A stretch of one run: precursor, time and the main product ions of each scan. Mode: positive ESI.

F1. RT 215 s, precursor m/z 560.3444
strong (>30%): 133.0858 89.0597 177.1123
medium (5-30%): 221.1392 309.1882 175.0960 283.1811 199.1263 239.1495 90.0660 371.2200 222.1396
weak (<5%): 178.1121 203.1333

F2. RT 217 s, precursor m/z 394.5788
strong (>30%): 133.0867 177.1129 89.0584
medium (5-30%): 283.1755 239.1514 166.0883 327.1996 164.1039 221.1387 102.0687 134.0892 284.1878 155.0981 265.1670

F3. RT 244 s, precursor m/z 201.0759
strong (>30%): 201.0731
medium (5-30%): 184.9667 141.9381

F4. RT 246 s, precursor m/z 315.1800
strong (>30%): 315.1766
medium (5-30%): 231.0900 150.0632 272.8774
weak (<5%): 277.0866 295.1385 297.0795 149.1494 221.9915 250.1490

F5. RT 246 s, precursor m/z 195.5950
strong (>30%): 176.9795 158.9698 184.0878
medium (5-30%): 160.9802 179.0795 101.0568

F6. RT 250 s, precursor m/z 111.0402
strong (>30%): 88.0218 100.0300
medium (5-30%): 100.1038 91.0958

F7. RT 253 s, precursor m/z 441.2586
strong (>30%): 441.2615 103.0794 347.1718
medium (5-30%): 309.9657 221.1425 275.1561 191.1302 438.7284 439.2090 208.0620 301.1600 171.0683 433.4903 438.7766

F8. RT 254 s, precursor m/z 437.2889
strong (>30%): 103.0759 117.0900 418.2438 425.2400 233.0705 403.3750 275.1682 215.1441 209.1252
medium (5-30%): 239.1320 331.8932 246.1420 262.9852 318.0442

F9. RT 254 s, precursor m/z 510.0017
strong (>30%): 133.0867 177.1121 89.0595 498.4903 134.0892
medium (5-30%): 145.0883 221.1370 152.0596 188.1026 437.2367 175.0927 240.1588 303.1582 469.9587

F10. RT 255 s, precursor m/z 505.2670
strong (>30%): 505.2699
medium (5-30%): 133.0879 498.2374 333.8827 232.1371 343.1051 502.7520 443.8940 476.2915 196.0879 497.7251 362.7869 233.0670 455.9570

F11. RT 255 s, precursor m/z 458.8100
strong (>30%): 117.0910 133.0856 103.0714 448.1853 89.0639 177.1146 448.6855 351.3651 209.1367 312.0300 383.2109 180.1043 107.0720
medium (5-30%): 87.0802

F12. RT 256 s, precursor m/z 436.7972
strong (>30%): 129.0898 277.0974 435.2666 133.0825 245.1657 429.1162 117.0917 161.1165 236.1615 383.1723 191.1214 103.0724 225.0706 89.0592

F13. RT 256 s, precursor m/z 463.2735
strong (>30%): 463.2681 103.0741 117.0884 217.1096 428.8620 460.2690 219.1249 318.8419 444.9882 460.8021 417.8943 147.1025 192.1177 429.8489

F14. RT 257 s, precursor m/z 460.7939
strong (>30%): 103.0755 147.1068 233.1423 102.0690 117.0889 348.8483 421.7317 189.0452 195.1093 404.8271 133.0883 211.1239 253.1618 207.0550

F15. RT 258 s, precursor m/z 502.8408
strong (>30%): 103.0752 177.1126 133.0864 147.1000 89.0583 102.0676 148.1035 87.0413 232.1275 221.1320 309.2037 129.0709 189.0451
medium (5-30%): 113.0591

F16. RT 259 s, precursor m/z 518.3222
strong (>30%): 103.0749 507.5010 117.0915 133.0867 134.0878 221.1360 177.1155 147.1020 89.0576 103.0947 459.2851 363.6931 202.1167 283.1693

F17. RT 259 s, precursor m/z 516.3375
strong (>30%): 103.0737 133.0866 177.1101 147.1014 221.1420 117.0905 224.1280 507.4932
medium (5-30%): 161.1181 356.1666 89.0608 500.6621 256.9870 175.0924

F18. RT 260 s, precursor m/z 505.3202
strong (>30%): 103.0754 133.0878 117.0899 177.1132 103.0905 488.8029 147.1026 396.0636 283.1731 368.8814 369.8950 236.9016 218.1000 89.0603

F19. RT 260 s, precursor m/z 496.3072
strong (>30%): 147.1002 103.0765 283.1873 493.2941 102.0684 129.0931 436.3040 450.8469 133.0837 367.0987 481.2574 206.1497 323.2032 221.1481

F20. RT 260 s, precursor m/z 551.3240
strong (>30%): 551.3236
medium (5-30%): 103.0758 548.8380 549.3356 548.3133 117.0900 147.1015
weak (<5%): 173.0983 104.0857 527.6262 436.1392 491.2880 233.0688 277.0988

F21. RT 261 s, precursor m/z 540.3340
strong (>30%): 103.0764 177.1110 147.1015
medium (5-30%): 161.1207 89.0600 538.2946 133.0897 175.0954 531.7086 341.2130 124.0778 519.0150 210.1165 235.1558

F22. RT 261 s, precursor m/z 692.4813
strong (>30%): 692.4836
medium (5-30%): 344.1009 210.1204 568.3065 633.8501 580.2649 113.0753 638.7595 89.0632 317.1174 457.8424 420.2650 103.0710 502.7652

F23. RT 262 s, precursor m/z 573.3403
strong (>30%): 573.3377 89.0598 103.0768
medium (5-30%): 571.3619 570.8594 147.1029 177.1174 198.0184 133.0857 356.8734 168.1035 191.1280 146.0897 265.2392

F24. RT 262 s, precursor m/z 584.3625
strong (>30%): 103.0765 147.1004
medium (5-30%): 89.0606 191.1241 177.1176 107.0721 133.0845 209.1436 253.1606 117.0918 187.1179 491.2719 272.2515 290.1659

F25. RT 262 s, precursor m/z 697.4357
strong (>30%): 697.4371
medium (5-30%): 133.0865 531.2609 648.5504 695.3979 159.0302 310.1020 412.0840 438.1141 239.1512 429.4517 315.1903 354.1389 694.2471

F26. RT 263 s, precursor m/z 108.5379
strong (>30%): 98.5124 90.5279
medium (5-30%): 97.5133 87.0029 98.5784 89.5176

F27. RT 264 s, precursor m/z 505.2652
strong (>30%): 505.2618
medium (5-30%): 498.4930 366.8783 441.9982 111.0441 464.4207 437.4506 476.9278 317.1732 269.9275 441.6555 296.8468 300.1287 389.8615

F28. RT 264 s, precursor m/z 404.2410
strong (>30%): 404.2365 147.0981 103.0757 202.1005
medium (5-30%): 207.0529 121.1048 89.0581 301.1755 368.8695 308.1734 316.3817 380.2043 189.1204 343.6859

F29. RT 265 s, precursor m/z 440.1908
strong (>30%): 440.1875
medium (5-30%): 431.1845 367.0195 431.6815 232.9935 214.9861 311.0309 391.0133 432.1871 293.0202 89.0602 170.9966 189.1621 186.9954

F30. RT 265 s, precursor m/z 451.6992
strong (>30%): 440.1881 440.6898
medium (5-30%): 431.1819 409.0260 367.0180 232.9978 189.1668 407.3315 311.0214 186.9928 441.6917 251.0079 103.0773 435.3264

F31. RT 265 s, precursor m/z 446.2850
strong (>30%): 103.0744 147.1030 177.1128 117.0897 133.0905
medium (5-30%): 191.1282 221.1432 235.1624 247.0840 209.1354 148.1080 161.1233 440.7059 180.1064

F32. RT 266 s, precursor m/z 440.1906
strong (>30%): 440.1895
medium (5-30%): 186.9921 431.1787 232.9942 409.0299 367.0176 251.0114 275.0108 431.6881 214.9867 311.0245 205.0016 170.9974 173.1361

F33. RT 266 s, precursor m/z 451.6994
strong (>30%): 440.1903 440.6870
medium (5-30%): 170.9968 293.0143 431.1790 186.9914 367.0224 275.0046 232.9950 251.0042 133.0836 329.0199 311.0304 357.2425

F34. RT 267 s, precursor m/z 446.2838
strong (>30%): 117.0918 161.1161 133.0866 103.0749 147.1006 195.1175 253.1516 377.2065 429.8319 243.1539 131.1214
medium (5-30%): 418.2717 325.8139 180.1074

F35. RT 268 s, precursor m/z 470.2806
strong (>30%): 470.2808 103.0738
medium (5-30%): 177.1137 117.0934 147.1053 133.0831 467.8132 161.1172 467.7756 467.2632 246.1451 436.8182 194.1144 445.8638

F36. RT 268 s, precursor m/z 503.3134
strong (>30%): 103.0757 147.1023 117.0911 133.0855 177.1122 191.1303
medium (5-30%): 158.0913 224.1360 199.0947 231.1430 151.0793 195.1087 398.8672 175.0988

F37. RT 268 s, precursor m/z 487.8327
strong (>30%): 103.0752 147.1006 117.0911 177.1100
medium (5-30%): 191.1314 161.1149 389.2288 323.2032 238.1547 133.0888 104.0820 87.0803 480.2972 429.2859

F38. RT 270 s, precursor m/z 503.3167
strong (>30%): 103.0769 133.0867 147.1025 117.0896 177.1101 161.1177
medium (5-30%): 235.1513 209.1364 221.1349 89.0589 253.1641 501.7490 341.2095 283.1787

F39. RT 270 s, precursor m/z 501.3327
strong (>30%): 103.0758 147.1015 117.0913 133.0871
medium (5-30%): 89.0598 99.0842 224.1293 408.3713 267.1780 136.0824 135.0882 257.8070 309.1961 118.0975

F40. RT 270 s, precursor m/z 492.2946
strong (>30%): 492.2881 103.0764
medium (5-30%): 117.0900 489.3053 133.0856 489.8122 177.1158 489.7823 89.0925 437.1761 490.2825 147.1057 161.1194 284.1504

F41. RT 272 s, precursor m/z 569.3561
strong (>30%): 103.0759 147.1020 117.0912 177.1134
medium (5-30%): 133.0850 89.0596 180.1050 161.1190 209.1425 148.1049 134.0902 187.1121 173.0991 191.1273

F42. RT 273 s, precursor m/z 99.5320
strong (>30%): 88.0228
medium (5-30%): 78.9960 89.0706
weak (<5%): 87.0018

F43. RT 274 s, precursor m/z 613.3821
strong (>30%): 103.0759 117.0913 147.1006 133.0865 177.1109
medium (5-30%): 221.1428 89.0602 610.3525 191.1225 610.8594 209.1260 175.0919 341.2257 541.9478

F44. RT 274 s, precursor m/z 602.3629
strong (>30%): 602.3577
medium (5-30%): 103.0757 599.8796 133.0845 89.0560 147.1022 177.1083 600.3820 221.1413 283.1774 168.1064 177.1387 191.1283 305.1867

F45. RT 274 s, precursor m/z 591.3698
strong (>30%): 103.0738 472.3558 133.0884 415.2571 161.1150 453.3375 177.1104 175.1376 147.1041 589.3497 89.0572 369.7830 575.0744 434.1762

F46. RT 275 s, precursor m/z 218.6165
strong (>30%): 217.1045 207.1107
medium (5-30%): 201.0124 189.0030 198.1691 198.1011 143.0099 168.0957 174.9692 98.9793 190.0993 195.0154 171.9751 196.9513

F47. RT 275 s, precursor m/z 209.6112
strong (>30%): 198.1050 177.0109 207.1032 170.9957 189.0074 196.1277 137.0313 134.9949 139.0854 189.0977 128.0406 198.1864 158.9940 129.9870

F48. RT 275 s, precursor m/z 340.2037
strong (>30%): 340.2028 270.1211 145.0484 219.0171 320.6712 97.0375 180.0859 163.0639 201.0067 182.0312 191.0435 261.1260 261.2230 274.9292

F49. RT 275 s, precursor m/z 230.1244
strong (>30%): 207.1086 198.1044 159.0010 98.9779 170.9963
medium (5-30%): 153.0116 140.9909 219.0117 101.0170 209.0357 219.0539 168.9578 170.0587 174.9685

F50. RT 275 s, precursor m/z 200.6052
strong (>30%): 95.0848 199.0892 158.9925 131.9743 111.1135
medium (5-30%): 109.0981

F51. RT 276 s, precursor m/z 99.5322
strong (>30%): 88.0251 97.0298
medium (5-30%): 88.1136

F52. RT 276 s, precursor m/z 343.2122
strong (>30%): 343.2097
medium (5-30%): 226.2147 319.1399 301.1338 238.2176 232.9001 296.8665 305.9644 123.1166 306.1185
weak (<5%): 302.1581 327.1955 341.3531 275.1313

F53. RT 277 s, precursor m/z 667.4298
strong (>30%): 667.4243
medium (5-30%): 89.0594
weak (<5%): 499.0484 103.0733 665.9145 323.0818 329.9076 366.1216 585.7804 222.1383 240.1108 228.1221 527.3016 412.8091

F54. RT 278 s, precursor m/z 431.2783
strong (>30%): 103.0764 117.0905 133.0864 147.1035
medium (5-30%): 177.1108 191.1290 89.0582 431.2759 104.0816 87.0415 161.1215 131.1109 278.1378 373.2436

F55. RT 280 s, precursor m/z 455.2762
strong (>30%): 455.2722 103.0755
medium (5-30%): 452.7964 453.2719 133.0867 317.1671 233.0741 147.1022 297.1947 177.1109 329.8766 342.8508 397.7847 398.8515

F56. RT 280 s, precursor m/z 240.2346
strong (>30%): 240.2337
medium (5-30%): 115.0391 230.9284 89.0596 133.0896 223.1114 121.0974

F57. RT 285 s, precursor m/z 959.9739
strong (>30%): 959.9633
medium (5-30%): 958.3130 839.9328 357.3155 392.8154 679.0564 352.1160 461.8068 492.3080 718.6277 902.9786 944.6438 909.0135 471.1541

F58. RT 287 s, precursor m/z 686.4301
strong (>30%): 103.0750 518.3276 127.0758 325.1312 173.0952 362.2629 509.0843 426.1651 201.1095 305.6955 390.0711 545.5883 584.7493 541.9533

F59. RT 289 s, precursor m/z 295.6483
strong (>30%): 284.1378 201.0068 194.1089 275.1276
medium (5-30%): 148.0219 280.2647 261.0323 287.1621 275.7776 105.0692 277.1740 134.9972 269.1036 141.9926

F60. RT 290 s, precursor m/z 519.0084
strong (>30%): 507.5012 498.4912 103.0806 474.0735 147.1017 517.3152 507.9994 263.1880 187.1163 133.0848 286.3557 456.2614 460.9417 346.0330

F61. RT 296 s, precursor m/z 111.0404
strong (>30%): 88.0232 84.9536 96.0108
medium (5-30%): 79.0186

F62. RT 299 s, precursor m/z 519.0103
strong (>30%): 507.5023 509.9988
medium (5-30%): 498.5155 87.0660 516.5115 480.5175 507.9995 424.3011 420.8727 516.9968 260.1527 490.8781 214.2634 303.1035

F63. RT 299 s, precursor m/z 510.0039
strong (>30%): 507.4993 145.0513 507.9982
medium (5-30%): 498.4862 224.0237 329.9985 411.0815 278.0305 85.0298 368.1297 214.1652 117.0914 467.7769 141.0554

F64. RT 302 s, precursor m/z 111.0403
strong (>30%): 97.0287 100.0310 108.0185 99.0103
medium (5-30%): 90.0106
weak (<5%): 97.1238

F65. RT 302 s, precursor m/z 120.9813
strong (>30%): 84.9599
medium (5-30%): 120.9827

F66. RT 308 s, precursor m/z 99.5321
strong (>30%): 88.0235 79.0171 97.0289
medium (5-30%): 80.9925

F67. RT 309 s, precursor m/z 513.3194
strong (>30%): 513.3144
medium (5-30%): 147.1047 117.0924 510.3103 131.1084 103.0738 507.9945 299.1818 161.1190 224.1318
weak (<5%): 227.1250 253.1595 104.0794 511.3439

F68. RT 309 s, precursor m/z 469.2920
strong (>30%): 469.2927
medium (5-30%): 103.0770 466.8113 209.1288 467.2855 117.0911 147.1021 313.2016 391.2247 187.1145 117.0589 207.0507 300.9049 199.0952

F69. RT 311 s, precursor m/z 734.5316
strong (>30%): 734.5253
medium (5-30%): 437.1901 458.3192 333.8138 364.9723 158.9954 103.0756 175.1171 291.2336 730.9568 144.1144 237.1698 131.1091 147.0978

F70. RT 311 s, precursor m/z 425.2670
strong (>30%): 425.2639 191.1289 89.0630 117.0925 423.2847 313.3462 200.0448 261.1353 103.0727 281.8845 407.8441 234.1088 215.8850 131.1061

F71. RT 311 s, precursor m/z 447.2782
strong (>30%): 103.0759 445.7367 103.0652 161.1221 337.8617 420.3991 177.1082 171.1156 341.1877 402.8640 293.1259 157.0850 413.2987 376.8094

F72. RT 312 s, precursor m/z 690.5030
strong (>30%): 690.5099 117.0911 437.1950
medium (5-30%): 133.0882 101.0612 191.1258 419.0153 391.7138 421.2370 147.1001 223.1344 490.1786 411.2964 177.0443

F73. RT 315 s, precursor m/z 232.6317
strong (>30%): 221.1180 194.0984 219.0208 212.1161 230.1280
medium (5-30%): 223.1202 172.0981 221.0338 124.0853 216.0521 203.1155 158.9973 189.0044 214.1437

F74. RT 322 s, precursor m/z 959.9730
strong (>30%): 959.9634
medium (5-30%): 943.9103 879.3099 470.7930 229.1413 489.2710 443.1536 783.4536 617.4302 854.2261 945.5160 741.7036 747.4698 795.6956

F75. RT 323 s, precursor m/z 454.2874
strong (>30%): 454.2829
medium (5-30%): 103.0757 117.0927 315.1761 179.1162 161.1182 452.2966 101.0817 223.1551 451.7677 129.0926 425.8775 174.9729 190.1541

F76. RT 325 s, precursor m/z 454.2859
strong (>30%): 454.2850 103.0756
medium (5-30%): 117.0910 417.2465 191.1270 147.1015 165.0987 89.0567 234.1686 405.2596 133.0884 148.1061 224.8905 230.1543

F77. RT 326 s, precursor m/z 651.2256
strong (>30%): 337.1051 117.0932 103.0762
medium (5-30%): 161.1164 131.1045 338.1185 147.1021 205.1442 104.0818 213.1143 347.2010 238.1482 549.3130 567.3218

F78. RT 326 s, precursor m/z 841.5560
strong (>30%): 841.5520
weak (<5%): 839.5872 103.0788 197.1243 227.9763 612.0935 284.2867 262.1061 602.0344 756.4482 244.9638 302.2910 117.0998 296.2000

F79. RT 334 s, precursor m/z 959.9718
strong (>30%): 959.9747 940.5786 950.0096
medium (5-30%): 591.7397 775.6163 698.9833 901.5208 798.6239 949.8887 858.5911 307.0248 161.1196 472.3992 361.1157

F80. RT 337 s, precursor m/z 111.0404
strong (>30%): 97.0294 99.0141 91.0298
medium (5-30%): 100.8638

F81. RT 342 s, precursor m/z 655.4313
strong (>30%): 103.0755 117.0909 161.1174 133.0851 147.1018 131.1054
medium (5-30%): 175.1365 205.1449 447.2546 653.8795 653.3723 89.0590 381.2505 281.2011

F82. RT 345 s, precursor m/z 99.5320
strong (>30%): 88.0238
medium (5-30%): 87.0045

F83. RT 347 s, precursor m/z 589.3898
strong (>30%): 147.1023 117.0900 103.0763 175.1353 177.1153 131.1087 133.0851 161.1160 172.1068 460.2743 510.1117 205.1401 103.0567 209.1332

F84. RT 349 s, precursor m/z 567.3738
strong (>30%): 117.0914 133.0880 131.1074 235.1538 147.1007 503.7592 552.0231 161.1149 221.1356 565.3483 421.2068 565.8170 394.8773 461.2935

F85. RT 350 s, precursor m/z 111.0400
strong (>30%): 87.0036 97.0328 88.0225 104.9073 109.0326

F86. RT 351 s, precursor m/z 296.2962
strong (>30%): 296.2964
medium (5-30%): 276.9320 226.9543 277.2235 133.1010 171.0338 190.0898 199.1073 213.0971 266.9557 224.9656 276.1490 269.9839
weak (<5%): 291.0421

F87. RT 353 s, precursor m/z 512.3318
strong (>30%): 512.3256 117.0922
medium (5-30%): 103.0764 131.1073 507.4997 177.1179 509.8237 161.1278 509.9977 330.1908 175.1326 239.1579 147.1031 465.2925

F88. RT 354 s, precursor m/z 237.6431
strong (>30%): 226.1349 235.1343 170.9921 217.1304 158.9975 98.9729 178.0229 219.2269
medium (5-30%): 217.2277 221.0380 235.1771 203.0728 208.1188 192.9964

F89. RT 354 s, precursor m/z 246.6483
strong (>30%): 235.1395 226.1359 245.1151 177.0067 244.1472 208.1241 98.9741 183.1787 161.0169 113.1322
medium (5-30%): 183.0142 217.1293 170.9969 221.9237

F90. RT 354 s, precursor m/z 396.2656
strong (>30%): 296.2913 145.0512 163.0604
medium (5-30%): 396.2682 221.0150 289.1571 356.2364 293.8980 251.9109 289.8348 170.9977 182.0355 180.0948 191.0361

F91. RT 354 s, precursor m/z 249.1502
strong (>30%): 235.1391 226.1382
medium (5-30%): 227.1340 119.0184 217.1251 237.1303 123.0442 208.1187 190.0205 194.9159 219.0251 195.0268 189.0086 222.9974

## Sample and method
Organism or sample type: Homo sapiens
MS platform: maXis
Clinical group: healthy
Method: C18 reverse phase, ESI positive, maXis
Material: facial skin swab
Extract: ethanol-water 1:1
Project: Shiseido skin samples
